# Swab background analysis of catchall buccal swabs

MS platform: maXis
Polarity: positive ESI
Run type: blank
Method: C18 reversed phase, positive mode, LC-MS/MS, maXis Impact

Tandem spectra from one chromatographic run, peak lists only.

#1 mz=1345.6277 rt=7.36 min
1345.631	100
793.341	31
155.072	20
708.962	20
602.093	15
261.135	15
310.103	15
1163.714	14
710.880	14
217.103	14
765.333	13
289.124	13
1108.711	12
371.170	12
447.300	12
438.809	11
507.347	11
824.460	11
123.939	11
290.915	11
455.168	11
1009.100	11
451.164	11
477.783	11
535.349	11
672.297	11
973.397	11
1265.783	10
1279.713	10
270.068	10
658.165	10
715.329	10
636.340	10
785.596	10
924.442	10
988.103	10

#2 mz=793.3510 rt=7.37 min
793.350	100
393.178	25
423.162	22
394.182	7
424.167	5
103.074	2
349.190	1
790.373	1
218.119	1
425.164	1
791.381	1
535.306	1
359.023	1
401.178	1
395.181	1
385.156	1
379.167	1
350.186	1
441.173	1
402.185	1
271.148	1
773.376	1
347.172	1
193.117	1

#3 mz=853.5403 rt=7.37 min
193.097	100
853.541	98
177.113	44
291.232	42
133.086	40
793.347	25
247.210	22
194.104	18
103.075	17
175.090	17
795.359	15
273.218	14
794.341	14
237.123	14
165.091	13
147.081	13
211.132	13
705.476	12
121.068	12
176.095	11
89.062	11
579.339	11
155.072	11
292.241	11
195.050	10
191.107	9
219.113	9
389.173	9
149.075	9
335.254	9
221.137	8
281.150	8
369.210	8
706.482	8
165.033	7
221.083	7

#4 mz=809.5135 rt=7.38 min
193.098	100
809.513	96
291.231	45
247.204	31
133.086	31
177.113	21
175.088	14
89.064	14
535.306	14
221.140	12
273.222	10
165.090	10
211.135	10
292.233	10
194.102	9
661.452	9
237.125	7
235.133	7
147.103	6
147.079	6
325.178	6
151.098	6
127.146	6
249.216	6
121.065	6
195.126	6
149.069	6
335.256	6
245.188	6
207.142	5
155.069	5
289.210	5
131.073	5
341.072	5
209.115	5
807.462	5

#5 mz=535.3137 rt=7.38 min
435.225	100
535.312	72
391.234	30
436.229	18
392.234	7
437.229	6
297.050	6
145.069	6
393.174	5
149.074	4
193.097	4
147.049	4
417.214	4
123.091	4
389.219	4
435.279	4
283.033	4
191.074	3
103.073	3
533.344	3
89.062	3
254.096	3
532.401	3
186.049	3
249.080	3
409.246	3
147.122	3
321.144	3
359.031	3
171.045	3
315.120	3
424.214	3
193.056	3
532.648	3
316.656	3
438.118	3

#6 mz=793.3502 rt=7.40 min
793.351	100
393.179	26
423.161	25
424.165	7
394.181	4
349.191	2
789.466	1
401.179	1
790.468	1
609.290	1
385.143	1
350.195	1
402.180	1
441.177	1
425.162	1
790.374	1
145.064	1
359.025	1
762.349	1
173.079	1
193.096	1
185.083	1
367.141	1
763.847	1
395.177	1
217.105	1
615.205	1
790.423	1
680.021	1
423.015	1
172.095	1
763.327	1
451.257	1
174.082	1
583.316	1
255.146	1

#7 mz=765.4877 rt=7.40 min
765.484	100
193.098	99
247.205	54
291.231	53
133.087	41
177.112	23
617.418	18
149.070	17
194.100	16
341.020	13
89.061	12
175.087	12
103.075	11
165.091	11
209.119	10
359.030	10
147.081	10
618.425	9
325.176	9
491.284	8
535.312	8
123.089	8
134.092	7
147.049	7
121.063	7
273.218	7
292.234	7
413.227	7
763.860	7
191.105	7
237.122	7
317.248	7
293.238	6
221.136	6
163.113	6
309.187	6

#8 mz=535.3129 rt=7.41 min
435.225	100
535.312	75
285.011	39
297.047	33
103.076	26
436.226	19
391.235	17
299.044	11
147.047	11
310.057	11
321.135	11
225.044	10
392.240	9
284.030	9
298.043	9
486.220	9
359.031	9
533.371	8
407.228	8
89.045	8
149.073	8
189.099	8
417.209	8
240.084	8
393.177	8
283.033	8
287.007	8
143.008	8
123.088	7
193.095	7
345.193	7
289.219	7

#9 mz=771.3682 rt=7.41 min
401.179	100
173.083	30
402.183	29
217.107	28
771.368	25
185.082	22
297.122	18
155.071	17
123.080	17
419.190	13
357.150	12
397.210	12
229.107	11
218.109	8
193.098	8
298.124	7
111.045	7
103.076	6
149.066	6
156.069	6
147.045	6
133.084	5
427.220	5
451.245	5
341.018	5
291.139	5
420.196	5
595.389	5
581.269	5
380.203	5
249.088	4
593.233	4
359.132	4
244.043	4
273.125	4
147.067	4

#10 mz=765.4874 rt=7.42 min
193.097	100
765.486	77
291.232	37
247.207	37
133.086	31
165.091	27
177.112	23
89.060	20
175.090	17
194.098	13
149.069	13
292.234	12
359.030	10
209.118	10
134.090	9
617.419	9
335.258	8
191.106	8
147.080	7
103.078	7
248.212	7
121.064	6
763.441	6
261.218	6
763.348	6
639.355	6
147.101	5
221.140	5
265.162	5
237.125	5
207.137	5
491.286	5
197.032	5
274.223	4
492.288	4
123.091	4

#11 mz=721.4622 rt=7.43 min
193.097	100
721.460	35
247.205	23
291.231	21
133.086	19
177.112	16
194.101	13
719.430	11
335.257	10
165.091	10
248.210	10
175.091	10
121.065	9
221.141	9
447.255	9
147.080	9
573.398	8
237.123	8
89.060	7
131.072	7
292.234	7
149.071	6
147.101	6
341.022	6
359.031	6
163.113	6
209.117	5
167.109	5
319.169	5
273.219	5
191.103	5
274.231	5
574.422	5
207.144	4
148.084	4
292.273	4

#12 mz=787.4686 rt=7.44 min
787.470	100
401.179	61
771.366	12
155.070	12
217.107	11
772.370	11
402.189	10
173.079	10
103.076	10
419.189	10
147.047	8
359.030	8
297.126	8
123.086	7
185.083	6
360.027	6
298.134	6
785.509	6
133.085	6
291.149	6
785.407	6
129.052	5
341.022	5
590.243	4
149.093	4
407.215	4
87.049	4
229.106	4
147.103	4
189.134	4
156.078	4
315.140	4
475.269	4
218.107	4
643.310	4
177.120	4

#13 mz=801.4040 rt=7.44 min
801.400	100
103.073	31
155.068	12
393.175	11
123.094	11
451.243	11
363.210	10
361.032	10
147.101	9
271.157	9
407.221	9
195.014	8
799.395	8
110.038	7
156.080	7
684.357	7
331.118	7
408.153	7
89.865	7
349.139	7
360.119	7
147.048	7
173.106	7
351.061	7
365.175	7
193.099	6
657.104	6
475.824	6
148.093	6
799.825	6
359.028	6
658.317	6
719.034	6
747.304	6
491.246	6
117.093	6

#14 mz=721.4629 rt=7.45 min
193.098	100
721.461	67
291.232	51
247.206	31
133.086	30
89.061	18
194.099	17
719.432	17
447.252	13
165.091	12
248.208	12
177.112	12
103.076	12
147.082	12
359.026	12
175.087	11
209.118	11
341.020	10
719.935	10
121.064	9
221.139	8
335.259	6
573.396	6
273.217	6
149.070	6
317.249	6
237.122	5
292.236	5
385.045	5
245.193	5
147.105	5
208.103	5
210.115	5
176.089	4
195.100	4
219.112	4

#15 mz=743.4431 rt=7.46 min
743.443	100
741.471	9
103.075	8
359.027	7
740.362	5
147.052	4
741.391	4
385.044	3
360.021	3
217.109	3
219.081	3
172.092	3
133.086	2
740.561	2
159.085	2
177.033	2
361.022	2
596.379	2
337.103	2
233.131	2
191.070	2
713.373	2
558.043	2
102.093	2
145.067	2
410.905	2
511.258	2
715.586	2
149.079	2
104.079	2
432.235	2
495.266	2
556.733	2
741.915	2
442.302	2
444.755	2

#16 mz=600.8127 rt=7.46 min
147.101	100
283.035	95
285.012	83
103.075	83
297.049	57
155.074	55
173.081	55
298.046	49
177.043	49
539.302	48
147.048	45
279.178	40
268.007	39
219.073	39
269.996	38
345.189	38
145.065	37
177.113	37
301.159	37
100.076	36
271.150	35
495.273	35
301.042	34
407.216	34
189.093	33
363.194	32
309.048	32
266.999	31
361.029	30
254.172	30
129.073	30
235.150	30
191.127	29
123.108	28
245.119	28
275.150	28

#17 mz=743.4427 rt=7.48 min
743.442	100
219.078	6
103.076	5
147.104	5
343.189	5
562.254	5
145.080	4
740.382	4
455.191	4
741.449	4
193.101	4
123.091	4
741.897	4
297.055	3
741.391	3
253.159	3
341.013	3
657.318	3
342.012	3
519.905	3
83.050	3
392.185	3
291.075	3
252.147	3
155.072	3
495.281	3
173.088	3
247.115	3
162.088	3
311.031	3
322.146	3
429.257	3
434.844	3
237.090	3
133.088	3
428.216	3

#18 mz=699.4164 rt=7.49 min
699.417	100
697.437	14
155.066	4
359.028	4
103.076	3
341.019	3
173.083	2
285.009	2
195.117	2
361.027	2
696.333	2
147.101	2
189.107	2
397.212	2
104.079	2
360.030	2
433.212	2
149.070	2
219.073	2
311.017	2
279.068	2
343.035	2
189.017	2
599.291	2
316.158	1
259.109	1
175.088	1
259.147	1
697.350	1
170.102	1
697.206	1
133.017	1
191.138	1
333.172	1
107.049	1
131.075	1

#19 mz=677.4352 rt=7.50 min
193.097	100
677.432	31
291.232	27
247.206	27
133.086	21
165.092	21
403.233	17
177.112	16
194.099	15
149.071	14
121.065	14
147.081	14
248.210	13
292.233	10
675.905	9
209.117	9
89.059	9
529.376	9
675.409	9
237.120	6
103.075	6
175.092	6
219.111	5
273.222	5
335.257	4
463.224	4
675.838	4
155.073	4
253.143	4
360.206	4
178.114	4
135.080	4
531.375	4
91.058	4
150.073	4
207.135	4

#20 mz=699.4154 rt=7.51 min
699.416	100
697.434	5
359.028	4
360.026	4
111.044	3
361.024	3
103.075	3
697.372	3
495.280	3
551.357	2
533.352	2
217.106	2
342.020	2
275.143	2
87.045	2
104.084	2
614.312	2
385.041	2
696.343	2
306.175	2
251.081	2
266.132	2
222.165	2
319.163	2
132.056	2
189.093	2
232.117	2
202.068	2
271.158	2
587.250	2
328.843	2
245.116	2
254.102	2
291.078	2
401.652	2
133.089	2

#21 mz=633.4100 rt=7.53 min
193.098	100
359.206	34
209.120	25
165.090	21
291.231	20
247.206	19
485.345	17
633.407	17
149.071	12
631.867	11
121.066	11
89.059	10
486.349	8
177.113	7
133.087	7
631.382	7
271.151	7
194.102	6
175.085	6
191.104	6
91.058	6
123.091	6
237.119	5
581.323	5
195.123	5
248.212	5
147.104	5
292.237	5
360.211	5
173.092	5
315.181	4
579.344	4
157.075	4
191.141	4
103.076	4
315.963	4

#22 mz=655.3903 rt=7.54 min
655.392	100
653.393	9
123.091	4
149.071	3
260.112	3
271.159	3
297.136	2
569.274	2
272.159	2
246.098	2
195.053	2
189.093	2
393.177	2
103.071	2
155.067	2
139.074	2
419.215	2
403.232	2
202.113	2
218.126	2
489.325	2
89.058	2
172.097	2
202.071	2
386.142	2
152.163	1
147.104	1
162.035	1
285.007	1
631.270	1
97.052	1
107.072	1
151.022	1
278.096	1
570.295	1
193.099	1

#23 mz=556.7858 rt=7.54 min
297.046	100
285.007	82
103.078	64
283.036	58
147.048	51
363.205	43
389.215	42
286.010	37
298.051	37
311.042	37
495.274	36
301.043	33
147.106	33
309.049	32
341.071	31
481.110	31
123.094	30
299.043	29
177.039	29
177.117	29
303.035	29
275.149	28
266.997	27
89.062	27
250.965	27
156.030	24
172.096	24
173.051	24
360.179	24
133.090	23
261.226	23
525.136	22
173.105	22
319.173	22
385.101	22

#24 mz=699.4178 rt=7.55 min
699.416	100
103.075	13
359.028	13
343.230	9
147.101	8
697.364	8
697.416	8
341.020	7
133.087	6
360.033	6
697.388	6
285.013	6
551.359	6
697.344	6
113.058	6
337.100	6
361.029	5
271.154	5
363.195	5
178.048	5
326.169	4
205.097	4
297.128	4
388.701	4
123.094	4
421.283	4
89.062	4
326.015	4
479.287	4
103.025	4
644.178	4
171.084	4
200.033	4
283.171	4
373.057	4
145.066	4

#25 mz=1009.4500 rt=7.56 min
1009.450	100
1007.492	13
609.276	6
217.113	4
1005.575	3
1006.929	3
310.072	3
300.039	3
602.215	3
360.999	3
402.177	3
448.221	3
642.786	3
247.247	2
435.181	2
238.101	2
1006.235	2
473.096	2
564.770	2
451.248	2
511.206	2
674.299	2
918.257	2
313.283	2
459.991	2
558.917	2
298.126	2
910.303	2
1007.008	2
191.075	2
219.089	2
344.241	2
749.025	2
388.012	2
409.053	2
880.345	2

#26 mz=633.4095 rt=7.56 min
193.098	100
247.206	50
121.066	48
631.383	44
149.070	38
291.232	36
165.092	34
359.206	33
133.087	31
237.127	28
633.413	25
315.183	22
194.099	18
631.882	17
209.118	16
485.341	14
149.104	13
271.152	13
360.216	13
175.085	12
147.080	11
173.084	11
163.111	11
630.980	11
177.113	11
123.088	11
155.068	11
119.088	10
630.648	10
248.212	9
292.234	9
150.075	9
178.110	9
426.202	9
128.075	9
122.069	9

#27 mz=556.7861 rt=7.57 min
297.046	100
103.075	58
285.009	53
283.035	40
147.047	38
156.178	38
133.090	35
177.046	33
151.088	28
199.095	28
129.091	26
132.049	24
147.103	24
451.244	24
104.075	23
191.801	22
219.084	22
397.238	22
193.098	22
359.037	22
297.122	22
133.114	21
103.026	20
286.008	20
539.296	20
547.270	20
226.104	20
369.143	19
252.903	19
178.043	19
197.099	19
218.122	19
332.201	19
149.075	19
267.000	19
135.089	18

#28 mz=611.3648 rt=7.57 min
611.366	100
609.339	9
254.100	3
559.808	3
103.076	3
525.265	2
297.146	2
149.071	2
559.317	2
89.058	2
167.086	2
528.395	2
147.103	2
251.145	2
244.873	2
474.122	2
463.304	2
377.281	2
486.229	2
147.048	1
363.195	1
442.779	1
496.271	1
195.045	1
342.149	1
475.266	1
609.497	1
119.088	1
164.924	1
207.113	1
560.808	1
572.044	1
175.085	1
259.110	1
113.058	1
374.137	1

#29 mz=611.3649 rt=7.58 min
611.365	100
609.339	19
609.863	5
103.074	3
207.033	2
215.082	2
463.304	2
164.933	2
216.088	2
219.077	2
259.104	2
378.271	2
149.072	2
172.098	2
297.131	2
367.134	2
596.282	2
246.099	2
464.303	2
355.077	2
419.286	1
218.128	1
465.246	1
123.053	1
158.084	1
343.256	1
133.089	1
144.069	1
191.081	1
280.125	1
462.711	1
568.342	1
304.140	1
308.673	1
386.083	1
149.100	1

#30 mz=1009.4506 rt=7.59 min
1009.448	100
1007.485	7
639.263	5
640.260	3
261.129	2
107.967	2
619.291	2
416.173	2
299.041	2
523.237	2
1006.480	2
1006.568	2
641.266	2
561.252	2
1007.130	2
102.065	2
170.020	2
513.253	2
405.066	2
618.270	2
617.269	2
103.075	1
349.201	1
451.264	1
588.564	1
639.775	1
389.917	1
339.063	1
684.331	1
336.928	1
566.330	1
230.107	1
559.048	1
989.010	1
219.128	1
315.140	1

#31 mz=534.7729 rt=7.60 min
297.047	100
103.075	74
285.010	68
393.187	55
266.997	49
298.048	44
363.195	42
309.048	41
283.031	33
147.049	33
123.094	32
389.210	27
106.069	24
147.100	24
407.226	23
495.281	23
113.063	22
268.000	22
295.071	22
311.052	21
286.010	21
299.046	20
320.176	20
345.190	20
280.117	19
88.074	19
89.062	18
287.027	18
192.074	18
301.036	17
451.254	17
477.279	17
103.021	17
185.061	17
346.190	17
177.114	16

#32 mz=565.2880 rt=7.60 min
565.286	100
103.076	6
149.070	6
134.100	4
223.886	4
268.115	4
387.152	4
528.787	3
419.272	3
173.085	3
291.231	3
313.118	3
441.202	3
203.112	3
418.232	3
165.081	3
265.948	3
347.155	3
224.946	3
135.117	3
147.042	3
237.091	3
297.127	3
103.016	3
123.117	3
189.044	2
243.119	2
290.121	2
359.968	2
489.223	2
254.105	2
410.829	2
545.253	2
167.082	2
147.083	2
446.299	2

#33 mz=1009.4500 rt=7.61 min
1009.448	100
639.259	11
1007.493	4
640.268	3
393.177	3
1007.560	3
618.276	2
394.180	1
1004.658	1
641.265	1
349.191	1
359.037	1
217.104	1
831.387	1
831.309	1
615.248	1
592.632	1
177.110	1
628.066	1
700.293	1
320.190	1
1006.944	1
424.214	1
727.450	1
351.915	1
566.651	1
640.385	1
147.056	1
573.082	1
191.130	1
98.918	1
401.182	1
425.160	1
225.044	1
658.343	1
659.303	1

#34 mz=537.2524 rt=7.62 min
537.250	100
393.176	42
103.074	29
495.274	27
535.311	26
285.016	21
340.322	20
275.145	19
201.043	17
496.277	17
231.119	17
490.252	17
113.035	16
287.004	16
155.083	16
63.051	16
255.140	15
164.928	15
359.086	15
477.261	15
271.118	15
349.187	15
500.732	14
191.075	14
310.039	14
312.868	14
500.270	14
117.091	14
147.102	14
175.083	14
224.070	13
231.146	13
123.093	13
389.254	13
132.054	13
213.014	13

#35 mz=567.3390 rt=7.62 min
567.341	100
565.288	30
172.099	13
133.087	6
565.835	6
524.297	5
89.061	5
202.072	5
149.072	5
306.135	5
420.274	4
565.359	4
100.052	4
535.280	4
481.224	4
467.289	4
524.803	4
237.082	4
515.762	4
144.067	4
419.305	4
503.784	4
508.162	4
281.243	3
193.065	3
285.013	3
565.058	3
315.190	3
324.140	3
331.188	3
131.068	3
132.054	3
193.105	3
209.071	3
319.134	3
387.162	3

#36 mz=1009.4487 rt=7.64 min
1009.455	100
1007.483	35
639.263	11
640.266	4
393.181	4
641.266	3
103.076	2
433.200	2
155.072	2
618.284	2
1007.656	2
147.107	2
797.353	2
523.231	2
722.841	1
389.193	1
299.053	1
1005.518	1
133.086	1
139.037	1
638.458	1
455.180	1
416.226	1
101.071	1
227.029	1
693.588	1
191.116	1
277.128	1
619.279	1
1007.225	1
189.096	1
629.572	1
100.074	1
341.200	1
149.108	1
1006.563	1

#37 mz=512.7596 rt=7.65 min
285.010	100
297.046	84
103.076	80
309.048	50
283.035	45
287.006	42
147.100	41
298.045	38
319.165	38
147.046	35
123.092	33
299.040	32
289.205	30
254.105	29
495.222	29
268.978	29
172.096	29
348.028	29
149.079	28
286.009	28
471.260	27
288.011	27
164.926	26
174.041	26
510.006	26
328.112	26
311.084	25
102.071	25
267.002	25
149.023	24
197.124	24
341.089	24
361.101	24

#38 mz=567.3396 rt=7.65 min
567.337	100
565.342	26
239.096	15
193.096	13
564.837	12
114.094	12
268.115	10
285.011	10
419.265	10
151.022	10
363.208	10
103.076	9
324.172	9
106.963	9
209.132	9
219.088	9
212.979	9
318.829	9
420.282	9
274.909	9
119.087	8
281.241	8
467.315	8
135.087	8
347.191	8
172.094	8
209.037	8
277.115	8
295.071	8
322.114	8
451.248	8
103.053	8
121.065	8
190.057	8
189.096	7
144.068	7

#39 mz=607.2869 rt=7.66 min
607.285	100
451.257	4
605.290	4
103.076	3
149.073	3
604.295	3
237.085	2
343.222	2
327.204	2
559.307	2
193.096	2
541.254	2
235.113	2
273.223	2
537.348	2
194.094	2
408.232	2
219.125	2
225.045	2
291.136	2
591.089	2
104.077	2
235.909	2
445.211	2
86.098	2
357.201	2
166.092	2
359.035	2
392.194	2
268.116	2
580.996	2
79.869	2
254.097	2
377.313	2
121.067	2
123.095	2

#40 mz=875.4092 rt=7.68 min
875.410	100
103.074	23
299.045	17
872.460	16
873.495	14
297.046	10
147.054	10
389.336	9
298.049	8
871.895	8
217.112	8
692.767	8
533.860	8
852.600	8
384.121	7
465.812	7
494.090	7
419.990	7
344.982	7
734.826	7
871.396	7
156.946	7
468.343	7
724.327	7
107.068	7
566.850	7
672.307	7
301.095	7
325.036	7
390.711	7
873.548	7
357.024	7
375.153	7
588.800	7
186.114	6
622.965	6
